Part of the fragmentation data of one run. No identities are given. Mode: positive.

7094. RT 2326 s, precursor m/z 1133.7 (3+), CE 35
753.7 40
797.2 100
798.2 25
825.5 26
826.2 35
875.3 18
931.9 37
988.3 44
989.3 18
1024.4 32
1080.2 25
1081.0 20
1172.4 19
1240.2 19
1424.4 19
1425.4 16
1806.1 17
1807.6 20

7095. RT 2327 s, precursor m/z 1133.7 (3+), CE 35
753.6 23
797.2 88
825.6 62
866.2 19
970.9 25
988.1 23
1023.3 26
1056.3 19
1115.7 40
1169.4 32
1172.3 100
1375.7 22
1499.9 41
1537.9 20
1649.8 23
1650.7 28
1749.1 58
1806.6 29

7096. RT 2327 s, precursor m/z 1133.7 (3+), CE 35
753.4 16
754.2 29
797.5 100
825.5 19
826.3 35
932.3 31
988.4 35
989.2 21
1024.0 32
1080.5 26
1081.2 14
1241.2 14
1424.4 18
1425.4 19
1651.5 23
1750.7 20
1806.6 22
1807.6 29

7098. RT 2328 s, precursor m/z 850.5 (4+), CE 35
688.6 14
725.1 11
753.5 81
754.3 11
797.2 16
816.7 11
825.4 47
826.1 18
832.1 24
875.4 48
879.8 9
917.8 8
924.0 16
947.2 100
947.9 31
956.1 11
993.8 25
999.7 22

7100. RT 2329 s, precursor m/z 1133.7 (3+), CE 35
753.5 31
754.2 39
797.0 100
797.8 99
825.5 40
826.2 51
875.2 33
931.9 62
988.1 31
988.7 46
1023.8 61
1080.2 33
1081.0 37
1240.2 28
1650.6 26
1749.5 25
1806.6 41
1807.6 32

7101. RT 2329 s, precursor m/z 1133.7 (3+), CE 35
753.8 81
797.0 100
797.7 99
825.5 52
826.2 51
875.3 45
931.9 85
988.4 83
1024.1 56
1080.5 81
1116.0 37
1240.2 43
1424.4 38
1650.5 41
1749.6 38
1750.5 54
1806.7 41
1807.6 57

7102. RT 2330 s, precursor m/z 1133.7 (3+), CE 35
754.3 44
797.4 100
798.0 24
798.7 54
817.5 26
826.4 66
988.9 46
1025.1 22
1080.9 24
1081.8 29
1116.9 28
1425.7 29
1651.8 26
1751.6 30
1753.4 24
1807.5 72
1809.0 58
1895.5 30

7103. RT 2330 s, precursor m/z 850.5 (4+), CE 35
725.2 15
753.4 93
754.0 33
796.9 28
797.7 12
825.8 67
826.7 8
832.4 7
833.5 10
875.3 55
904.0 31
947.3 100
948.0 30
951.0 14
957.2 7
966.8 7
994.0 21
999.9 13

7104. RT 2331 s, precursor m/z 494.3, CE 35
184.1 29
476.3 100

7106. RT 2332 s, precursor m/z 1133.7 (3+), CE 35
753.8 72
797.0 100
797.8 96
825.8 84
875.4 37
931.9 54
988.3 68
1023.8 57
1024.7 26
1080.7 39
1172.9 26
1353.4 31
1424.4 27
1650.5 26
1749.6 32
1750.5 28
1806.5 40
1807.5 33

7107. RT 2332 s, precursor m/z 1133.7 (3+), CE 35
753.6 41
754.2 30
797.0 81
797.7 100
825.5 38
826.2 45
931.5 30
932.2 33
988.3 65
1024.1 61
1080.8 47
1172.6 33
1240.3 29
1424.4 32
1650.4 30
1749.4 30
1750.4 42
1806.6 51

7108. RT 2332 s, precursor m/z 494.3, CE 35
184.1 29
476.4 100

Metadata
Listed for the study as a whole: Physcomitrium patens, blank sample
Acquired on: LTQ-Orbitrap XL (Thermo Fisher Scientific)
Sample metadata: tissue: gametophore; organism: Physcomitrium patens; strain: Gransden; treatment: control
Project: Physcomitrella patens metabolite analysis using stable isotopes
